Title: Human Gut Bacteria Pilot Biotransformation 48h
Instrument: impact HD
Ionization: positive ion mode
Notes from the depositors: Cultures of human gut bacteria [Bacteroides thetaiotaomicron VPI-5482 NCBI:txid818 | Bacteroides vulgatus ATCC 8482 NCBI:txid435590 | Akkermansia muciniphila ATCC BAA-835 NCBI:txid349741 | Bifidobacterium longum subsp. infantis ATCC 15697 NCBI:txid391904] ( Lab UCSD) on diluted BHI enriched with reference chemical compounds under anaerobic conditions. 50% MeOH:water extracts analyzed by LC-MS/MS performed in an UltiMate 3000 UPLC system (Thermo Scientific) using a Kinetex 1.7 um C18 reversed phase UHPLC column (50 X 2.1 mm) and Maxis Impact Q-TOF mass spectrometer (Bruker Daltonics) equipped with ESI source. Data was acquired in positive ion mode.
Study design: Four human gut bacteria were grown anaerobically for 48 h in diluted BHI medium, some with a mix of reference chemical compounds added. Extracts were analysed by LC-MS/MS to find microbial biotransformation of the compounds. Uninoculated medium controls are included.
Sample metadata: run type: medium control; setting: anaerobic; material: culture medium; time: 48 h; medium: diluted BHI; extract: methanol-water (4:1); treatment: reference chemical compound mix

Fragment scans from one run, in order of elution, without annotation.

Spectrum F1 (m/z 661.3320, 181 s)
(120.081, 0.104); (141.103, 0.104); (169.097, 0.247); (199.108, 0.080); (227.103, 0.241); (229.118, 0.065); (244.130, 0.105); (245.128, 0.076); (247.130, 0.051); (316.166, 0.114); (341.182, 0.161); (344.183, 1.000); (345.185, 0.179); (491.250, 0.142); (492.255, 0.045); (542.261, 0.043); (588.306, 0.044); (659.341, 0.587)

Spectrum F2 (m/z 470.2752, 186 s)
(70.066, 0.133); (120.081, 0.050); (155.081, 0.076); (183.150, 0.041); (217.134, 0.170); (229.155, 1.000); (230.158, 0.093); (245.129, 0.058); (342.203, 0.057); (376.225, 0.041); (410.253, 0.057); (467.274, 0.040)

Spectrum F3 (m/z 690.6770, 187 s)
(120.081, 0.250); (195.114, 0.154); (226.119, 0.156); (229.155, 0.450); (269.106, 0.147); (323.172, 0.235); (331.162, 0.470); (380.169, 0.242); (397.168, 0.158); (410.175, 0.169); (428.214, 1.000); (429.217, 0.206); (485.241, 0.152); (608.306, 0.236); (638.321, 0.366); (673.346, 0.157); (674.344, 0.157); (682.350, 0.134)

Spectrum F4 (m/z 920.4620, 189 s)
(215.138, 0.209); (217.133, 0.155); (229.155, 0.228); (245.125, 0.129); (279.136, 0.243); (315.157, 0.135); (341.182, 0.173); (344.183, 1.000); (345.184, 0.236); (428.215, 0.198); (437.202, 0.121); (493.249, 0.186); (523.256, 0.194); (588.304, 0.830); (589.304, 0.297); (836.421, 0.150); (866.431, 0.188); (867.432, 0.125)

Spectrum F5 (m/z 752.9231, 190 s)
(215.139, 1.000); (216.142, 0.111); (226.119, 0.149); (316.188, 0.148); (340.162, 0.293); (344.182, 0.299); (425.251, 0.090); (453.245, 0.340); (454.249, 0.083); (537.304, 0.094); (540.279, 0.097); (588.303, 0.158); (635.352, 0.149); (636.342, 0.103); (638.351, 0.231); (639.354, 0.084); (653.362, 0.429); (654.365, 0.161)

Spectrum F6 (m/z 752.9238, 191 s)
(215.139, 1.000); (216.142, 0.135); (226.119, 0.158); (316.188, 0.147); (340.162, 0.293); (344.182, 0.236); (425.251, 0.103); (453.246, 0.322); (454.248, 0.085); (540.280, 0.103); (588.302, 0.111); (620.339, 0.075); (635.352, 0.135); (636.344, 0.102); (638.352, 0.238); (639.354, 0.088); (653.363, 0.371); (654.365, 0.133)

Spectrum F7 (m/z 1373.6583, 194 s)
(212.103, 0.153); (229.155, 0.357); (440.251, 0.967); (441.253, 0.207); (534.217, 0.184); (553.334, 0.141); (647.305, 0.112); (821.332, 0.260); (822.333, 0.078); (906.418, 0.089); (916.407, 0.207); (917.410, 0.109); (934.416, 1.000); (935.417, 0.466); (936.420, 0.146); (1086.548, 0.082); (1145.511, 0.110); (1373.657, 0.757)

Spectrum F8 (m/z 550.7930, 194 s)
(70.066, 0.118); (133.060, 0.060); (136.076, 0.246); (155.081, 0.138); (183.149, 0.125); (213.087, 0.135); (217.134, 0.127); (230.114, 1.000); (231.117, 0.125); (235.145, 0.165); (245.129, 0.121); (252.134, 0.104); (263.139, 0.103); (337.224, 0.350); (338.227, 0.071); (365.219, 0.259); (366.222, 0.056); (399.203, 0.087)

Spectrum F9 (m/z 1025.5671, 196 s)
(245.114, 0.060); (342.182, 0.094); (373.172, 0.058); (455.265, 0.116); (583.324, 0.354); (584.326, 0.126); (653.404, 0.074); (654.402, 0.041); (682.394, 0.093); (781.461, 0.379); (782.465, 0.193); (783.469, 0.050); (827.430, 1.000); (828.433, 0.471); (829.436, 0.132); (1025.569, 0.476)

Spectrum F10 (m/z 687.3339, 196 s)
(70.066, 0.104); (167.082, 0.056); (183.150, 0.057); (185.092, 0.050); (212.104, 0.106); (217.082, 0.174); (229.155, 1.000); (230.160, 0.175); (244.129, 0.068); (288.120, 0.108); (309.144, 0.052); (343.196, 0.070); (440.251, 0.211); (441.254, 0.065); (534.220, 0.132); (535.222, 0.063); (647.305, 0.080); (685.367, 0.432)

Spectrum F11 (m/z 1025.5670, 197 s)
(245.115, 0.077); (342.181, 0.133); (373.172, 0.070); (455.265, 0.146); (554.334, 0.061); (555.330, 0.058); (583.324, 0.387); (584.327, 0.131); (653.402, 0.090); (654.407, 0.050); (682.391, 0.159); (683.398, 0.097); (781.461, 0.365); (782.466, 0.187); (827.431, 1.000); (828.433, 0.479); (829.439, 0.110); (1025.567, 0.517)

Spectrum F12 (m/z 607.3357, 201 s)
(70.066, 0.087); (136.075, 0.105); (155.081, 0.073); (183.151, 0.089); (185.165, 0.118); (213.087, 0.105); (213.159, 0.139); (217.135, 0.085); (230.114, 1.000); (231.117, 0.128); (245.129, 0.048); (252.134, 0.064); (261.122, 0.048); (337.224, 0.198); (365.219, 0.183); (399.202, 0.059); (581.343, 0.046); (594.327, 0.090)

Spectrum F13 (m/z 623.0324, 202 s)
(289.942, 0.047); (331.953, 0.064); (351.958, 0.067); (353.955, 0.040); (393.971, 0.168); (413.977, 0.126); (415.972, 0.122); (455.989, 0.164); (457.984, 0.040); (475.993, 0.189); (477.989, 0.331); (540.005, 0.807); (541.009, 0.096); (558.017, 0.361); (559.021, 0.039); (623.031, 1.000)

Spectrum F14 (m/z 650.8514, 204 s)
(70.066, 0.106); (136.075, 0.065); (173.129, 0.163); (201.123, 0.233); (213.088, 0.101); (230.114, 1.000); (231.117, 0.155); (244.130, 0.085); (245.129, 0.081); (300.193, 0.227); (301.195, 0.074); (337.224, 0.227); (365.221, 0.203); (366.225, 0.073); (399.204, 0.068); (594.326, 0.155); (595.327, 0.067); (609.343, 0.092)

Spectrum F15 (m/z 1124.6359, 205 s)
(342.182, 0.078); (344.184, 0.097); (454.232, 0.042); (455.268, 0.119); (472.243, 0.098); (472.291, 0.042); (583.324, 0.401); (584.326, 0.141); (653.403, 0.079); (682.390, 0.051); (781.461, 0.467); (782.463, 0.208); (783.464, 0.075); (926.498, 1.000); (927.500, 0.480); (928.504, 0.153); (1124.637, 0.497)

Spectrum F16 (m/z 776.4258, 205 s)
(197.129, 0.060); (230.113, 0.176); (245.113, 1.000); (246.115, 0.120); (296.197, 0.132); (331.161, 0.164); (342.182, 0.071); (355.162, 0.055); (395.266, 0.080); (455.265, 0.080); (583.324, 0.278); (584.329, 0.131); (608.336, 0.062); (626.352, 0.108); (707.407, 0.116); (708.407, 0.059); (725.420, 0.277); (726.421, 0.098)

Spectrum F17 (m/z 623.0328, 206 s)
(229.155, 0.132); (289.943, 0.061); (331.955, 0.083); (351.960, 0.078); (353.955, 0.048); (393.971, 0.177); (395.966, 0.040); (413.978, 0.123); (415.973, 0.103); (455.988, 0.176); (457.985, 0.053); (475.994, 0.197); (477.990, 0.335); (478.991, 0.040); (540.006, 0.931); (541.008, 0.097); (558.017, 0.333); (623.033, 1.000)

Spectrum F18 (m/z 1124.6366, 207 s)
(296.195, 0.057); (342.185, 0.097); (344.183, 0.158); (455.264, 0.139); (472.243, 0.109); (555.335, 0.048); (583.326, 0.349); (584.326, 0.134); (594.326, 0.073); (653.398, 0.104); (654.400, 0.064); (781.465, 0.469); (782.464, 0.237); (827.436, 0.046); (926.500, 1.000); (927.504, 0.510); (928.506, 0.172); (1124.637, 0.530)

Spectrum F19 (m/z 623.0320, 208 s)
(287.947, 0.038); (289.941, 0.039); (291.940, 0.040); (331.954, 0.084); (351.959, 0.070); (393.971, 0.182); (395.967, 0.044); (413.976, 0.132); (415.971, 0.118); (455.988, 0.185); (457.985, 0.056); (475.993, 0.199); (477.989, 0.335); (478.983, 0.039); (540.006, 0.930); (541.009, 0.097); (558.017, 0.308); (623.032, 1.000)

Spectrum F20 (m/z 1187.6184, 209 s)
(204.088, 0.080); (245.113, 0.177); (274.090, 0.148); (344.184, 0.177); (373.173, 0.114); (455.264, 0.239); (486.264, 0.087); (583.323, 0.739); (584.325, 0.293); (666.355, 0.082); (781.462, 0.110); (827.431, 1.000); (828.431, 0.442); (829.432, 0.139); (907.501, 0.161); (908.496, 0.083); (1025.557, 0.083); (1187.621, 0.082)

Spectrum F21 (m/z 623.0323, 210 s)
(289.943, 0.075); (331.955, 0.097); (333.950, 0.047); (351.959, 0.077); (353.958, 0.042); (393.971, 0.211); (413.976, 0.132); (415.972, 0.140); (455.987, 0.200); (457.983, 0.051); (475.992, 0.215); (477.990, 0.331); (540.006, 0.931); (541.011, 0.079); (558.017, 0.375); (623.032, 1.000)

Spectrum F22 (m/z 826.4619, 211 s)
(199.109, 0.104); (227.103, 0.311); (230.113, 0.228); (296.195, 0.122); (331.162, 0.162); (344.182, 1.000); (345.185, 0.172); (395.267, 0.107); (397.244, 0.071); (455.264, 0.089); (527.282, 0.087); (583.322, 0.438); (584.326, 0.136); (626.353, 0.174); (707.409, 0.167); (708.406, 0.100); (725.419, 0.458); (726.424, 0.224)

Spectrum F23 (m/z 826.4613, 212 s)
(199.106, 0.126); (227.102, 0.245); (229.116, 0.098); (230.114, 0.256); (244.129, 0.127); (296.196, 0.182); (331.164, 0.118); (344.182, 1.000); (345.187, 0.168); (395.268, 0.141); (455.263, 0.114); (583.321, 0.354); (584.323, 0.096); (626.356, 0.118); (707.415, 0.182); (708.410, 0.111); (725.420, 0.354); (726.420, 0.208)

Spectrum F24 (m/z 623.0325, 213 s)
(289.944, 0.063); (331.953, 0.083); (351.958, 0.068); (353.954, 0.044); (393.970, 0.152); (413.976, 0.093); (415.971, 0.100); (455.988, 0.144); (457.982, 0.053); (475.993, 0.183); (477.990, 0.335); (540.006, 0.878); (541.008, 0.099); (558.016, 0.327); (623.032, 1.000)

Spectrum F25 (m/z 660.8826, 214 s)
(169.132, 0.144); (183.150, 0.167); (197.130, 0.311); (199.109, 0.288); (227.103, 0.474); (229.119, 0.174); (230.116, 0.115); (244.130, 0.285); (245.119, 0.193); (296.197, 0.268); (342.181, 0.216); (344.183, 1.000); (345.185, 0.240); (395.265, 0.177); (455.269, 0.154); (456.265, 0.134); (583.327, 0.270); (584.340, 0.137)

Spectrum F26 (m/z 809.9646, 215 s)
(200.141, 0.059); (229.153, 0.042); (263.140, 0.246); (360.193, 1.000); (361.195, 0.254); (459.259, 0.065); (638.355, 0.084)

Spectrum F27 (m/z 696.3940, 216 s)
(70.065, 0.073); (169.132, 0.050); (200.140, 0.443); (228.135, 0.117); (245.114, 1.000); (246.115, 0.111); (308.198, 0.051); (342.182, 0.204); (355.162, 0.062); (368.209, 0.050); (427.272, 0.082); (455.266, 0.158); (472.291, 0.099); (583.326, 0.364); (584.328, 0.160); (620.345, 0.057); (638.352, 0.115); (639.354, 0.054)

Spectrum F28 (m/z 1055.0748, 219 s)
(200.140, 0.121); (228.136, 0.196); (245.114, 1.000); (246.116, 0.147); (308.196, 0.139); (344.182, 0.129); (373.178, 0.096); (455.264, 0.093); (583.324, 0.359); (584.330, 0.199); (819.465, 0.099); (827.428, 0.453); (828.433, 0.248); (849.410, 0.102); (941.013, 0.288); (941.508, 0.376); (942.017, 0.270); (942.513, 0.125)

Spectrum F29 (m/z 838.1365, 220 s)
(169.131, 0.053); (245.113, 1.000); (246.117, 0.138); (340.165, 0.096); (342.180, 0.095); (355.162, 0.051); (427.269, 0.057); (453.248, 0.115); (455.268, 0.141); (472.291, 0.069); (537.301, 0.066); (583.326, 0.407); (584.332, 0.089); (635.349, 0.053); (638.351, 0.122); (653.363, 0.181); (827.429, 0.157); (828.435, 0.087)

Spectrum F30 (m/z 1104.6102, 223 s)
(200.138, 0.084); (227.103, 0.178); (228.136, 0.084); (325.187, 0.072); (344.181, 1.000); (345.185, 0.209); (472.239, 0.112); (583.325, 0.165); (584.330, 0.073); (926.499, 0.342); (927.500, 0.168); (928.505, 0.103); (948.478, 0.101); (990.543, 0.250); (991.047, 0.266); (991.554, 0.173); (992.043, 0.082); (1104.613, 0.163)

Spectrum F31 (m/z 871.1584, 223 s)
(199.108, 0.102); (227.103, 0.211); (229.118, 0.080); (340.161, 0.127); (342.180, 0.084); (344.182, 1.000); (345.186, 0.125); (453.244, 0.196); (455.265, 0.180); (540.282, 0.077); (583.323, 0.418); (584.324, 0.120); (585.326, 0.075); (635.353, 0.110); (636.349, 0.080); (638.353, 0.144); (653.361, 0.314); (654.366, 0.121)

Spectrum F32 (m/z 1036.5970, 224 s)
(227.102, 0.123); (342.185, 0.049); (344.183, 1.000); (345.184, 0.154); (472.244, 0.084); (472.300, 0.053); (583.322, 0.148); (584.320, 0.070); (751.434, 0.054); (752.434, 0.043); (926.497, 0.185); (927.495, 0.124); (928.501, 0.045)

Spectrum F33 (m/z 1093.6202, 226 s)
(227.102, 0.124); (247.128, 0.057); (261.106, 0.057); (344.182, 1.000); (345.185, 0.095); (455.268, 0.073); (472.240, 0.079); (555.326, 0.053); (583.328, 0.123); (584.319, 0.056); (585.331, 0.056); (594.322, 0.108); (682.385, 0.047); (870.437, 0.056); (926.506, 0.308); (927.500, 0.152); (928.495, 0.044); (1032.611, 0.046)

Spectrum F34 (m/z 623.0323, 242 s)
(269.938, 0.041); (289.942, 0.065); (290.927, 0.040); (291.937, 0.047); (331.954, 0.094); (351.962, 0.078); (353.957, 0.041); (393.972, 0.199); (413.977, 0.145); (415.973, 0.154); (455.987, 0.176); (457.981, 0.056); (475.995, 0.208); (477.989, 0.363); (540.006, 1.000); (541.009, 0.109); (558.015, 0.367); (623.032, 0.951)

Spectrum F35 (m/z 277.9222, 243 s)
(107.968, 0.292); (177.113, 0.106); (191.086, 0.144); (201.047, 0.658); (219.057, 1.000); (233.131, 0.250)

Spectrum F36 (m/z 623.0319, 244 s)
(289.943, 0.053); (291.938, 0.043); (329.957, 0.046); (331.954, 0.105); (351.961, 0.086); (353.958, 0.061); (393.970, 0.210); (395.968, 0.048); (413.978, 0.154); (415.973, 0.144); (455.989, 0.188); (457.985, 0.075); (475.996, 0.226); (477.989, 0.408); (540.006, 0.999); (541.009, 0.098); (558.017, 0.396); (623.033, 1.000)

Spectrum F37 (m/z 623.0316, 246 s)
(269.937, 0.044); (289.944, 0.053); (329.957, 0.042); (331.955, 0.094); (351.959, 0.091); (353.955, 0.048); (393.970, 0.191); (413.977, 0.142); (415.973, 0.141); (455.986, 0.187); (457.983, 0.044); (475.993, 0.220); (477.990, 0.415); (540.006, 1.000); (541.012, 0.115); (558.016, 0.343); (623.032, 0.986)

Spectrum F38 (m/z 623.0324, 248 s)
(289.943, 0.065); (291.938, 0.046); (331.955, 0.084); (351.961, 0.061); (353.954, 0.041); (393.970, 0.175); (413.978, 0.098); (415.973, 0.123); (455.988, 0.161); (457.984, 0.058); (475.994, 0.189); (477.989, 0.327); (540.007, 0.885); (541.006, 0.070); (558.017, 0.326); (623.033, 1.000)

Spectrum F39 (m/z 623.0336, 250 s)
(289.944, 0.052); (331.953, 0.104); (351.961, 0.061); (353.955, 0.051); (373.966, 0.038); (393.971, 0.198); (413.978, 0.133); (415.973, 0.128); (455.987, 0.173); (457.987, 0.039); (475.994, 0.204); (477.989, 0.366); (540.006, 0.885); (541.007, 0.094); (558.017, 0.316); (623.033, 1.000)

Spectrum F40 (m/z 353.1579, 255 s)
(353.159, 1.000); (353.234, 0.155)

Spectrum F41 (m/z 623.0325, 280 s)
(287.949, 0.041); (289.943, 0.063); (331.954, 0.115); (351.960, 0.078); (353.957, 0.055); (393.970, 0.197); (413.978, 0.108); (415.972, 0.129); (455.989, 0.169); (457.986, 0.063); (475.996, 0.229); (477.990, 0.364); (478.984, 0.049); (540.006, 0.915); (541.011, 0.094); (558.017, 0.367); (623.033, 1.000)

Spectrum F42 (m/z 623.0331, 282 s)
(289.943, 0.050); (290.927, 0.039); (331.954, 0.102); (351.960, 0.069); (353.955, 0.070); (393.971, 0.191); (395.967, 0.042); (413.975, 0.121); (415.971, 0.140); (455.987, 0.184); (457.984, 0.054); (475.994, 0.207); (477.990, 0.350); (540.007, 0.929); (541.008, 0.087); (558.018, 0.331); (623.033, 1.000)

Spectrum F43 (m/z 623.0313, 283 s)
(287.949, 0.047); (289.944, 0.054); (331.955, 0.114); (351.960, 0.093); (353.958, 0.048); (373.965, 0.054); (393.970, 0.193); (413.976, 0.098); (415.973, 0.130); (455.989, 0.170); (457.984, 0.045); (475.993, 0.210); (477.990, 0.325); (540.006, 1.000); (541.008, 0.099); (558.016, 0.341); (559.017, 0.042); (623.033, 0.964)

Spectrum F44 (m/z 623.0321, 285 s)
(269.938, 0.041); (287.948, 0.043); (289.942, 0.061); (331.953, 0.127); (351.960, 0.069); (353.957, 0.054); (393.971, 0.179); (413.977, 0.130); (415.973, 0.117); (455.989, 0.191); (457.982, 0.059); (475.994, 0.191); (477.990, 0.400); (540.007, 1.000); (541.009, 0.107); (558.016, 0.318); (559.023, 0.044); (623.032, 0.957)

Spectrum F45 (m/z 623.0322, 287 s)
(289.942, 0.051); (331.955, 0.100); (351.960, 0.098); (393.971, 0.230); (395.968, 0.043); (413.976, 0.137); (415.972, 0.133); (455.987, 0.187); (457.985, 0.054); (475.994, 0.210); (477.989, 0.374); (540.007, 1.000); (541.009, 0.101); (558.016, 0.390); (623.033, 0.969)

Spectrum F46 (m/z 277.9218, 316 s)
(105.069, 0.054); (107.968, 0.184); (117.071, 0.119); (121.028, 0.065); (149.023, 1.000); (150.027, 0.079); (167.034, 0.047); (191.086, 0.063); (233.135, 0.169)

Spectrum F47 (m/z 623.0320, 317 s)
(287.949, 0.040); (289.944, 0.050); (331.954, 0.098); (333.949, 0.049); (351.960, 0.092); (353.955, 0.044); (393.970, 0.207); (413.976, 0.115); (415.970, 0.119); (455.986, 0.199); (457.983, 0.065); (475.994, 0.242); (477.990, 0.407); (478.991, 0.040); (540.005, 0.975); (541.008, 0.103); (558.016, 0.322); (623.032, 1.000)

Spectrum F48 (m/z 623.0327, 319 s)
(289.942, 0.089); (291.937, 0.045); (331.953, 0.106); (351.960, 0.100); (352.945, 0.041); (353.956, 0.061); (393.970, 0.221); (413.978, 0.145); (415.972, 0.145); (455.988, 0.165); (457.987, 0.059); (475.993, 0.228); (477.990, 0.410); (540.005, 1.000); (541.007, 0.103); (558.017, 0.360); (623.032, 0.962)

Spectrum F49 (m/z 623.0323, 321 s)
(269.936, 0.045); (289.944, 0.043); (290.930, 0.046); (331.955, 0.083); (351.962, 0.059); (393.970, 0.173); (395.965, 0.043); (413.976, 0.128); (415.974, 0.169); (455.987, 0.191); (457.983, 0.051); (475.993, 0.209); (477.990, 0.341); (494.004, 0.041); (540.006, 0.932); (541.008, 0.102); (558.016, 0.347); (623.033, 1.000)

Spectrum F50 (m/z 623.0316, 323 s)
(289.945, 0.052); (331.954, 0.100); (351.962, 0.077); (353.954, 0.056); (373.964, 0.042); (393.970, 0.248); (395.966, 0.050); (413.978, 0.131); (415.973, 0.123); (455.987, 0.198); (457.984, 0.064); (475.993, 0.214); (477.990, 0.381); (478.990, 0.045); (540.007, 1.000); (541.008, 0.119); (558.017, 0.364); (623.033, 0.996)

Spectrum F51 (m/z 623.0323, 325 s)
(289.944, 0.056); (331.953, 0.108); (351.959, 0.083); (353.953, 0.041); (393.970, 0.146); (413.977, 0.131); (415.971, 0.134); (455.987, 0.188); (457.983, 0.059); (475.994, 0.221); (477.990, 0.399); (478.988, 0.054); (540.006, 0.960); (541.009, 0.092); (558.017, 0.315); (559.018, 0.040); (623.032, 1.000)

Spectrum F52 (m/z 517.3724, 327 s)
(107.966, 0.055); (176.065, 0.059); (501.130, 0.034); (517.371, 1.000)

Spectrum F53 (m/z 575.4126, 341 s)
(107.968, 0.040); (176.066, 0.026); (183.152, 0.026); (307.111, 0.035); (363.168, 0.074); (519.264, 0.143); (575.414, 1.000)

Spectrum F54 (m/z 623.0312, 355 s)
(289.944, 0.055); (331.953, 0.068); (351.958, 0.072); (353.954, 0.045); (393.970, 0.168); (395.966, 0.046); (413.978, 0.133); (415.973, 0.124); (455.987, 0.176); (457.980, 0.052); (475.993, 0.197); (477.990, 0.366); (540.005, 0.892); (541.009, 0.095); (558.017, 0.336); (623.031, 1.000)

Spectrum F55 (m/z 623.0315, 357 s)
(289.943, 0.052); (331.952, 0.058); (351.960, 0.074); (393.972, 0.160); (413.977, 0.098); (415.974, 0.126); (455.987, 0.123); (475.996, 0.168); (477.988, 0.331); (478.984, 0.039); (540.006, 0.860); (541.007, 0.081); (558.015, 0.261); (623.032, 1.000)

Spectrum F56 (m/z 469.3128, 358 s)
(213.010, 0.040); (235.131, 0.043); (467.310, 0.050); (469.316, 1.000)

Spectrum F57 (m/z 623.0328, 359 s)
(289.944, 0.064); (290.924, 0.043); (331.955, 0.095); (351.960, 0.068); (353.956, 0.055); (393.969, 0.168); (395.965, 0.041); (413.977, 0.131); (415.971, 0.121); (455.986, 0.141); (457.983, 0.058); (475.995, 0.161); (477.990, 0.312); (540.006, 0.873); (541.011, 0.095); (558.017, 0.287); (623.033, 1.000)

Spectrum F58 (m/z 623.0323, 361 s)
(289.944, 0.038); (331.952, 0.082); (351.961, 0.064); (353.956, 0.043); (393.971, 0.164); (413.976, 0.119); (415.970, 0.112); (455.986, 0.130); (457.984, 0.039); (475.996, 0.178); (477.989, 0.346); (478.988, 0.041); (540.005, 0.872); (541.006, 0.074); (558.017, 0.242); (623.032, 1.000)

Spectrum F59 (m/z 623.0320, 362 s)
(289.943, 0.061); (331.954, 0.082); (351.960, 0.090); (353.956, 0.049); (393.970, 0.206); (395.965, 0.055); (413.976, 0.139); (415.972, 0.126); (455.987, 0.181); (457.986, 0.061); (475.993, 0.240); (477.989, 0.368); (478.989, 0.051); (540.006, 0.995); (541.007, 0.082); (558.016, 0.367); (623.032, 1.000)

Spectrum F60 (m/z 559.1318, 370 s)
(107.968, 0.058); (162.054, 0.036); (223.069, 0.043); (224.070, 0.038); (225.066, 0.040); (287.007, 0.040); (301.212, 0.108); (355.064, 0.042); (356.077, 0.055); (358.068, 0.036); (519.260, 0.065); (559.131, 1.000)

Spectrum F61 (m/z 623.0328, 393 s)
(289.944, 0.067); (290.927, 0.051); (291.939, 0.041); (329.959, 0.043); (331.953, 0.095); (351.961, 0.048); (353.956, 0.061); (393.971, 0.188); (413.978, 0.119); (415.970, 0.137); (455.986, 0.182); (457.984, 0.054); (475.994, 0.200); (477.989, 0.369); (540.006, 1.000); (541.009, 0.119); (558.017, 0.377); (623.032, 0.998)

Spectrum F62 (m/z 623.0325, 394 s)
(289.942, 0.062); (331.953, 0.087); (351.960, 0.076); (353.956, 0.059); (393.971, 0.209); (395.969, 0.045); (413.977, 0.141); (415.973, 0.133); (455.986, 0.218); (457.984, 0.051); (475.993, 0.206); (477.989, 0.401); (540.005, 0.994); (541.010, 0.111); (558.017, 0.359); (623.031, 1.000)

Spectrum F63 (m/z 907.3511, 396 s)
(107.969, 0.073); (247.169, 0.106); (338.126, 0.055); (686.439, 0.075); (907.352, 1.000)

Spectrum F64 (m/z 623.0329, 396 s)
(287.948, 0.055); (289.943, 0.088); (291.939, 0.048); (331.955, 0.090); (351.960, 0.074); (353.953, 0.050); (393.971, 0.215); (413.978, 0.126); (415.973, 0.117); (455.991, 0.163); (475.992, 0.210); (477.990, 0.432); (478.987, 0.048); (540.006, 0.897); (541.008, 0.109); (558.017, 0.394); (623.032, 1.000)

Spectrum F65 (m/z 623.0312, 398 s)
(125.991, 0.041); (287.948, 0.047); (289.943, 0.055); (331.953, 0.093); (351.959, 0.078); (353.956, 0.068); (393.970, 0.168); (413.978, 0.103); (415.971, 0.126); (455.987, 0.157); (457.986, 0.048); (475.993, 0.208); (477.988, 0.343); (540.006, 0.985); (541.007, 0.108); (558.016, 0.325); (623.032, 1.000)

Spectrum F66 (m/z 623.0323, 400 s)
(289.943, 0.050); (331.952, 0.100); (351.960, 0.094); (353.957, 0.044); (373.963, 0.057); (393.971, 0.192); (413.980, 0.156); (415.971, 0.110); (455.989, 0.220); (457.984, 0.064); (475.993, 0.246); (477.988, 0.371); (478.985, 0.043); (540.006, 0.939); (541.008, 0.109); (558.016, 0.404); (623.032, 1.000)

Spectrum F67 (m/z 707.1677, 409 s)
(184.889, 0.071); (196.997, 0.059); (223.064, 0.066); (295.149, 0.055); (299.059, 0.056); (355.073, 0.139); (356.066, 0.072); (357.066, 0.111); (361.027, 0.073); (431.083, 0.071); (495.268, 0.091); (496.266, 0.053); (551.329, 0.081); (663.456, 0.084); (707.171, 1.000)

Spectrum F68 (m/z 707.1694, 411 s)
(107.967, 0.028); (184.887, 0.037); (223.062, 0.045); (285.010, 0.035); (299.065, 0.094); (300.060, 0.033); (301.055, 0.038); (355.074, 0.061); (356.072, 0.049); (357.070, 0.079); (361.020, 0.042); (362.023, 0.032); (369.792, 0.042); (551.334, 0.030); (607.400, 0.031); (608.402, 0.034); (663.454, 0.034); (707.168, 1.000)

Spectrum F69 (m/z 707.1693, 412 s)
(107.965, 0.037); (184.888, 0.056); (196.994, 0.049); (223.067, 0.036); (284.815, 0.047); (285.007, 0.041); (297.079, 0.028); (299.065, 0.066); (355.073, 0.045); (357.069, 0.107); (358.071, 0.033); (361.026, 0.049); (371.096, 0.029); (373.098, 0.048); (429.099, 0.037); (607.398, 0.047); (705.400, 0.032); (707.170, 1.000)

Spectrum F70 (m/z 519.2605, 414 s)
(179.105, 0.027); (209.947, 0.028); (363.173, 0.033); (516.358, 0.028); (516.391, 0.034); (517.369, 0.075); (519.264, 1.000)

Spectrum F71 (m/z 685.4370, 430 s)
(107.966, 0.007); (184.889, 0.009); (196.992, 0.006); (242.847, 0.005); (253.100, 0.006); (282.278, 0.006); (284.820, 0.006); (519.267, 0.005); (683.455, 0.007); (683.566, 0.008); (685.437, 1.000)

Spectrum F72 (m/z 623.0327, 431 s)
(289.945, 0.047); (331.951, 0.090); (351.959, 0.086); (353.955, 0.076); (393.971, 0.178); (395.969, 0.045); (413.974, 0.169); (415.972, 0.162); (455.986, 0.165); (457.984, 0.044); (475.995, 0.227); (477.989, 0.370); (540.007, 1.000); (541.008, 0.079); (558.017, 0.393); (559.022, 0.045); (623.032, 0.984)

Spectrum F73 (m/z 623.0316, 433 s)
(287.950, 0.047); (289.944, 0.065); (291.940, 0.057); (331.952, 0.083); (351.959, 0.076); (393.969, 0.166); (413.975, 0.133); (415.973, 0.106); (455.988, 0.117); (457.980, 0.050); (475.991, 0.163); (477.990, 0.294); (540.006, 0.963); (541.011, 0.093); (558.018, 0.319); (559.019, 0.064); (602.022, 0.046); (623.032, 1.000)

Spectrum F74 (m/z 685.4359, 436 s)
(184.888, 0.007); (685.436, 1.000)
